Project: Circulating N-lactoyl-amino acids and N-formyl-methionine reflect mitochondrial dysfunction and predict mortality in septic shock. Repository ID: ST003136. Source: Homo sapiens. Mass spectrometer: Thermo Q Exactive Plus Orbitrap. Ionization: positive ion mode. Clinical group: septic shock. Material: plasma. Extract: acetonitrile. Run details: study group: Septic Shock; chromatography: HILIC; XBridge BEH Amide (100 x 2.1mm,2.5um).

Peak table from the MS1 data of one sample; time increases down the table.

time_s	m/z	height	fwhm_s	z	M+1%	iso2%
232	281.186	1.0e5	6	-	-	-
232	599.131	1.0e5	6	-	-	-
232	533.272	9.8e4	5	-	-	-
232	402.285	9.8e4	9	-	-	-
234	257.226	6.6e5	5	-	-	-
234	291.069	2.0e5	7	-	-	-
234	309.142	1.2e5	5	-	-	-
234	629.142	1.2e5	5	-	-	-
234	382.051	1.1e5	5	-	-	-
234	348.129	1.1e5	5	-	-	-
234	262.147	1.1e5	6	-	-	-
234	698.234	1.1e5	9	-	-	-
234	624.186	1.0e5	5	-	-	-
235	168.066	9.4e5	6	1	8	-
235	230.054	8.0e5	5	-	-	-
235	134.060	7.2e5	7	1	9	-
235	186.113	4.0e5	8	-	-	-
235	171.063	2.8e5	5	-	-	-
235	431.221	2.8e5	7	1	22	-
235	189.087	2.5e5	7	-	-	-
235	190.061	1.7e5	5	-	-	-
235	191.049	1.6e5	6	-	-	-
236	99.092	1.2e6	6	-	-	-
236	152.071	9.7e5	6	1	9	-
236	134.027	9.4e5	8	1	6	-
236	508.128	5.0e5	6	1	25	-
236	385.220	4.4e5	9	1	20	-
236	88.022	3.0e5	8	-	-	-
236	211.069	2.5e5	8	-	-	-
236	431.181	2.2e5	5	-	-	-
236	530.109	2.1e5	5	-	-	-
236	376.269	1.8e5	15	-	-	-
236	207.077	1.5e5	6	-	-	-
236	237.087	1.3e5	7	-	-	-
237	321.156	8.2e5	7	1	14	22
237	301.059	5.7e5	9	1	13	-
237	544.306	4.7e5	6	1	27	-
237	308.161	4.2e5	6	1	14	-
237	216.123	2.8e5	11	-	-	-
237	175.087	2.1e5	9	-	-	-
237	245.092	2.1e5	6	-	-	-
237	313.100	1.9e5	9	-	-	-
237	75.055	1.9e5	54	-	-	-
237	238.071	1.9e5	7	-	-	-
237	203.082	1.9e5	12	-	-	-
237	238.105	1.8e5	7	-	-	-
237	371.168	1.7e5	6	-	-	-
237	326.196	1.6e5	10	-	-	-
237	301.176	1.5e5	6	-	-	-
237	307.067	1.3e5	6	-	-	-
237	300.181	1.1e5	9	-	-	-
237	547.180	1.1e5	5	-	-	-
237	349.186	1.0e5	5	-	-	-
239	100.076	1.6e6	6	1	5	-
239	174.113	1.1e6	6	-	-	-
239	183.069	4.3e5	9	-	-	-
239	104.992	2.7e5	14	-	-	-
239	205.051	2.4e5	6	-	-	-
239	281.113	2.3e5	6	-	-	-
239	601.219	2.1e5	7	-	-	-
239	501.263	1.6e5	6	-	-	-
239	158.027	1.6e5	6	-	-	-
239	423.172	1.5e5	11	-	-	-
240	118.123	9.5e5	5	-	-	-
240	666.255	9.3e5	6	1	31	-
240	160.133	8.4e5	9	1	11	-
240	304.129	7.8e5	10	1	17	-
240	630.184	6.9e5	6	1	31	-
240	146.060	2.9e5	4	-	-	-
240	158.154	1.8e5	7	-	-	-
240	204.087	1.5e5	7	-	-	-
240	297.088	1.4e5	5	-	-	-
240	132.102	1.4e5	9	-	-	-
240	275.106	1.3e5	7	-	-	-
240	509.289	1.1e5	5	-	-	-
241	162.022	1.6e6	5	-	-	-
241	308.056	1.2e6	5	-	-	-
241	639.190	1.2e6	5	1	29	-
241	118.065	9.3e5	7	-	-	-
241	542.289	6.1e5	6	1	24	-
241	467.192	4.8e5	5	-	-	-
241	286.075	3.7e5	5	-	-	-
241	661.172	3.3e5	5	-	-	-
241	812.292	3.0e5	5	-	-	-
241	199.001	2.8e5	20	-	-	-
241	195.088	2.7e5	9	-	-	-
241	374.254	2.5e5	9	-	-	-
241	216.085	1.5e5	5	-	-	-
241	359.124	1.4e5	14	-	-	-
241	290.196	1.4e5	8	-	-	-
241	73.076	1.3e5	16	-	-	-
241	380.256	1.1e5	18	-	-	-
241	646.158	9.7e4	5	-	-	-
242	428.301	1.6e6	5	1	24	-
242	249.061	1.5e6	7	1	14	-
242	88.087	1.5e6	8	-	-	-
242	157.076	7.4e5	6	-	-	-
242	490.164	5.6e5	5	1	27	-
242	589.302	4.1e5	8	1	47	-
242	346.223	3.1e5	7	-	-	-
242	403.085	2.3e5	6	-	-	-
242	199.108	2.3e5	6	-	-	-
242	219.076	2.2e5	6	-	-	-
242	324.030	2.1e5	6	-	-	-
242	573.115	1.6e5	5	-	-	-
242	460.138	1.6e5	5	-	-	-
242	525.330	1.5e5	5	-	-	-
242	212.103	1.3e5	6	-	-	-
242	466.301	1.2e5	5	-	-	-
242	517.331	1.2e5	5	-	-	-
242	265.035	1.2e5	5	-	-	-
242	375.100	1.1e5	5	-	-	-
244	206.095	1.2e6	6	-	-	-
244	467.152	1.1e6	6	1	22	-
244	170.060	8.3e5	6	-	-	-
244	649.260	6.5e5	5	-	-	-
244	176.128	6.3e5	12	-	-	-
244	143.073	4.6e5	6	-	-	-
244	189.068	4.0e5	5	-	-	-
244	431.169	3.9e5	6	-	-	-
244	115.054	3.8e5	4	-	-	-
244	209.117	3.4e5	4	-	-	-
244	138.055	3.3e5	8	-	-	-
244	269.138	3.2e5	8	-	-	-
244	489.094	2.2e5	7	-	-	-
244	489.134	2.1e5	6	-	-	-
244	263.150	1.1e5	6	-	-	-
244	173.071	1.1e5	5	-	-	-
245	130.065	1.3e6	7	1	11	8
245	304.212	1.0e6	6	1	14	-
245	91.054	9.9e5	5	-	-	-
245	176.069	7.5e5	7	-	-	-
245	117.057	6.2e5	6	-	-	-
245	565.261	5.7e5	5	-	-	-
245	307.126	5.0e5	3	-	-	-
245	747.370	4.8e5	5	-	-	-
245	251.128	4.7e5	6	-	-	-
245	229.118	4.0e5	5	-	-	-
245	142.065	4.0e5	6	-	-	-
245	176.038	3.8e5	11	-	-	-
245	97.028	3.4e5	5	-	-	-
245	353.171	3.1e5	9	1	29	-
245	74.024	2.7e5	8	-	-	-
245	85.040	2.4e5	24	-	-	-
245	273.144	1.9e5	9	-	-	-
245	781.269	1.8e5	9	1	69	-
245	379.161	1.7e5	5	-	-	-
245	607.312	1.6e5	14	-	-	-
245	172.060	1.5e5	5	-	-	-
245	218.093	1.3e5	5	-	-	-
245	583.254	1.3e5	9	-	-	-
246	293.057	1.2e6	5	-	-	-
246	453.152	6.7e5	7	1	29	-
246	516.110	6.4e5	3	-	-	-
246	267.123	6.1e5	7	-	-	-
246	93.070	5.1e5	5	-	-	-
246	450.212	5.1e5	5	1	34	-
246	115.039	5.0e5	8	-	-	-
246	394.995	4.3e5	5	-	-	-
246	307.115	4.1e5	7	-	-	-
246	759.287	3.9e5	8	1	43	-
246	140.016	3.0e5	5	-	-	-
246	610.249	2.9e5	6	-	-	-
246	708.358	2.4e5	6	-	-	-
246	387.162	2.2e5	6	-	-	-
246	475.170	2.0e5	14	-	-	-
246	283.073	1.8e5	6	-	-	-
246	268.104	1.5e5	8	-	-	-
246	92.058	1.5e5	8	-	-	-
246	577.184	1.4e5	5	-	-	-
246	176.139	1.2e5	10	-	-	-
246	758.569	1.1e5	21	-	-	-
246	448.112	1.1e5	5	-	-	-
247	190.086	1.4e6	6	1	12	-
247	198.062	1.2e6	6	-	-	-
247	126.012	1.2e6	5	-	-	-
247	345.213	1.1e6	5	-	-	-
247	121.078	9.3e5	7	-	-	-
247	207.113	8.8e5	6	-	-	-
247	260.047	7.3e5	5	-	-	-
247	77.038	7.2e5	7	-	-	-
247	303.170	5.4e5	10	1	25	-
247	261.090	5.3e5	6	-	-	-
247	297.005	5.1e5	5	-	-	-
247	276.017	4.7e5	3	-	-	-
247	148.076	4.5e5	6	-	-	-
247	102.046	4.0e5	6	-	-	-
247	317.103	3.9e5	5	-	-	-
247	188.176	3.6e5	15	-	-	-
247	461.224	3.3e5	5	-	-	-
247	513.299	3.3e5	9	-	-	-
247	528.316	3.2e5	5	-	-	-
247	119.073	3.1e5	6	-	-	-
247	105.070	2.6e5	7	-	-	-
247	240.123	2.5e5	6	-	-	-
247	121.065	2.3e5	7	-	-	-
247	859.988	2.0e5	5	-	-	-
247	426.285	1.9e5	5	-	-	-
247	144.982	1.8e5	26	-	-	-
247	319.143	1.8e5	6	-	-	-
247	104.062	1.7e5	6	-	-	-
247	413.182	1.5e5	5	-	-	-
247	426.169	1.5e5	5	-	-	-
247	99.067	1.2e5	14	-	-	-
247	378.240	1.2e5	9	-	-	-
247	96.044	1.1e5	8	-	-	-
247	317.161	1.0e5	16	-	-	-
248	136.076	1.4e6	7	-	-	-
248	275.124	7.5e5	6	-	-	-
248	210.050	6.2e5	8	-	-	-
248	877.023	4.4e5	5	-	-	-
248	290.135	4.3e5	7	-	-	-
248	896.008	3.5e5	5	-	-	-
248	98.060	3.5e5	7	-	-	-
248	451.136	3.4e5	12	-	-	-
248	668.400	3.3e5	7	-	-	-
248	516.274	2.8e5	5	-	-	-
248	485.122	2.7e5	6	-	-	-
248	306.986	2.6e5	6	-	-	-
248	174.055	2.5e5	7	-	-	-
248	477.213	2.5e5	12	-	-	-
248	97.065	2.4e5	6	-	-	-
248	666.385	2.4e5	5	-	-	-
248	163.087	2.3e5	7	-	-	-
248	234.167	2.3e5	5	-	-	-
248	247.048	2.3e5	7	-	-	-
248	94.554	2.2e5	5	-	-	-
248	508.311	2.0e5	3	-	-	-
248	911.995	1.9e5	6	-	-	-
248	164.038	1.8e5	7	-	-	-
248	228.026	1.7e5	12	-	-	-
248	833.478	1.7e5	6	-	-	-
248	763.318	1.7e5	9	1	69	-
248	623.307	1.2e5	13	-	-	-
248	92.037	1.0e5	15	-	-	-
249	319.069	1.6e6	6	-	-	-
249	330.166	1.4e6	6	-	-	-
249	455.177	1.0e6	5	-	-	-
249	472.211	9.4e5	3	-	-	-
249	485.203	8.9e5	5	-	-	-
249	646.416	8.1e5	6	1	45	-
249	339.166	7.5e5	5	-	-	-
249	495.245	6.4e5	5	-	-	-
249	894.011	6.3e5	6	-	-	-
249	130.050	6.0e5	6	-	-	-
249	685.925	5.2e5	7	1	24	-
249	85.028	4.5e5	12	-	-	-
249	183.076	3.4e5	5	-	-	-
249	794.468	3.1e5	5	-	-	-
249	194.118	3.0e5	55	-	-	-
249	723.881	2.9e5	5	-	-	-
249	371.124	2.9e5	6	-	-	-
249	912.929	2.5e5	6	-	-	-
249	253.056	2.3e5	6	-	-	-
249	280.048	1.6e5	8	-	-	-
249	188.034	1.4e5	5	-	-	-
249	158.081	1.3e5	10	-	-	-
249	312.155	1.2e5	7	-	-	-
249	725.879	1.2e5	6	-	-	-
250	313.085	6.4e5	5	-	-	-
250	707.907	4.9e5	7	-	-	-
250	286.144	4.1e5	5	1	21	-
250	206.045	3.2e5	7	-	-	-
250	651.371	2.5e5	8	-	-	-
250	644.400	2.1e5	5	-	-	-
250	296.149	2.1e5	6	-	-	-
250	472.327	1.8e5	5	-	-	-
250	654.229	1.6e5	15	-	-	-
250	629.389	1.5e5	5	-	-	-
252	154.061	1.0e6	5	-	-	-
252	303.084	1.0e6	6	-	-	-
252	268.090	1.0e6	6	-	-	-
252	549.190	9.4e5	6	1	27	-
252	149.023	7.0e5	6	-	-	-
252	817.020	6.0e5	3	-	-	-
252	420.172	3.8e5	5	-	-	-
252	246.103	2.9e5	5	-	-	-
252	765.334	2.8e5	10	1	37	-
252	505.154	2.7e5	16	1	33	-
252	167.034	2.6e5	3	-	-	-
252	319.058	1.9e5	6	-	-	-
252	664.368	1.9e5	6	1	61	-
252	359.124	1.4e5	7	-	-	-
253	173.092	1.6e6	6	-	-	-
253	309.142	1.3e6	6	1	16	-
253	86.098	9.4e5	6	-	-	-
253	326.146	7.1e5	7	-	-	-
253	412.196	6.2e5	6	-	-	-
253	219.098	5.8e5	6	-	-	-
253	86.100	4.4e5	5	-	-	-
253	86.093	3.8e5	3	-	-	-
253	620.400	2.7e5	9	1	43	-
253	86.100	2.5e5	5	-	-	-
253	325.116	2.1e5	10	-	-	-
253	153.066	2.0e5	55	-	-	-
253	223.021	1.7e5	5	-	-	-
253	85.076	1.7e5	7	-	-	-
253	444.223	1.4e5	5	-	-	-
253	289.176	1.2e5	5	-	-	-
254	981.951	1.0e6	7	-	-	-
254	115.087	9.1e5	6	-	-	-
254	985.947	5.3e5	6	-	-	-
254	405.148	3.1e5	5	-	-	-
254	968.960	2.5e5	5	-	-	-
254	402.233	1.9e5	5	-	-	-
254	217.118	1.2e5	7	-	-	-
254	376.270	1.2e5	7	-	-	-
255	850.924	5.5e5	5	-	-	-
255	87.094	3.2e5	7	-	-	-
255	245.092	2.8e5	7	-	-	-
255	358.207	2.5e5	7	-	-	-
255	403.189	2.5e5	12	-	-	-
255	266.152	2.4e5	7	-	-	-
255	154.084	1.8e5	7	-	-	-
255	161.092	1.5e5	7	-	-	-
255	146.118	1.4e5	5	-	-	-
255	208.118	1.3e5	5	-	-	-
256	173.129	7.6e5	7	-	-	-
256	100.991	7.5e5	6	-	-	-
256	101.105	7.1e5	5	-	-	-
256	314.181	3.4e5	3	-	-	-
256	188.092	3.3e5	6	-	-	-
256	402.285	2.7e5	6	-	-	-
256	104.769	2.5e5	7	-	-	-
256	184.064	2.1e5	5	-	-	-
256	376.511	1.5e5	5	-	-	-
256	289.165	1.1e5	7	-	-	-
256	541.877	1.1e5	6	-	-	-
256	159.076	9.8e4	13	-	-	-
257	141.102	1.7e6	5	-	-	-
257	86.426	8.3e5	7	-	-	-
257	667.276	7.4e5	8	1	35	-
257	86.539	6.0e5	5	-	-	-
257	815.817	5.3e5	9	1	28	-
257	313.931	4.9e5	7	-	-	-
257	558.882	4.3e5	7	-	-	-
257	437.231	4.2e5	5	1	23	-
257	525.154	3.5e5	5	-	-	-
257	198.719	3.4e5	7	-	-	-
257	640.369	3.4e5	6	1	33	-
257	204.069	3.0e5	5	-	-	-
257	328.119	2.9e5	7	-	-	-
257	508.127	2.8e5	5	-	-	-
257	132.085	2.6e5	9	-	-	-
257	88.542	2.6e5	5	-	-	-
257	818.888	2.5e5	6	-	-	-
257	386.983	2.5e5	6	-	-	-
257	822.920	2.1e5	7	-	-	-
257	331.942	2.0e5	6	-	-	-
257	659.806	1.7e5	6	-	-	-
257	767.349	1.6e5	6	-	-	-
257	266.106	1.5e5	9	-	-	-
257	285.936	1.3e5	6	-	-	-
257	194.463	1.3e5	6	-	-	-
257	423.140	1.2e5	5	-	-	-
257	655.297	1.1e5	13	-	-	-
257	686.796	1.1e5	7	-	-	-
257	423.796	1.0e5	5	-	-	-
257	227.236	1.0e5	5	-	-	-
259	306.137	1.4e6	6	1	11	-
259	416.166	9.7e5	5	-	-	-
259	891.942	9.0e5	7	1	27	-
259	273.170	6.7e5	6	1	19	-
259	180.102	6.2e5	6	-	-	-
259	607.196	5.2e5	7	-	-	-
259	132.066	3.6e5	5	-	-	-
259	479.202	3.2e5	15	1	38	-
259	92.877	3.2e5	5	-	-	-
259	230.139	3.0e5	6	-	-	-
259	290.196	3.0e5	8	-	-	-
259	90.055	2.8e5	7	-	-	-
259	531.894	2.3e5	5	-	-	-
259	358.113	2.3e5	8	-	-	-
259	301.118	1.8e5	8	-	-	-
259	277.104	1.6e5	5	-	-	-
259	288.127	1.5e5	5	-	-	-
259	295.920	1.1e5	7	-	-	-
260	374.090	1.4e6	6	-	-	-
260	594.234	1.4e6	8	1	32	-
260	245.077	1.1e6	7	-	-	-
260	295.152	6.7e5	7	-	-	-
260	237.148	5.6e5	5	-	-	-
260	114.055	5.5e5	5	-	-	-
260	267.059	5.3e5	7	-	-	-
260	255.159	5.3e5	7	-	-	-
260	565.187	4.4e5	10	-	-	-
260	480.187	3.7e5	6	-	-	-
260	539.168	3.4e5	3	-	-	-
260	404.264	3.2e5	6	-	-	-
260	209.056	3.2e5	7	-	-	-
260	219.138	3.2e5	5	-	-	-
260	576.106	3.0e5	6	-	-	-
260	270.155	2.7e5	5	-	-	-
260	216.080	2.6e5	9	-	-	-
260	200.092	2.5e5	6	-	-	-
260	156.048	2.4e5	5	-	-	-
260	837.889	1.6e5	8	-	-	-
260	155.045	1.4e5	7	-	-	-
260	477.151	1.2e5	14	-	-	-
261	396.072	1.4e6	5	1	19	-
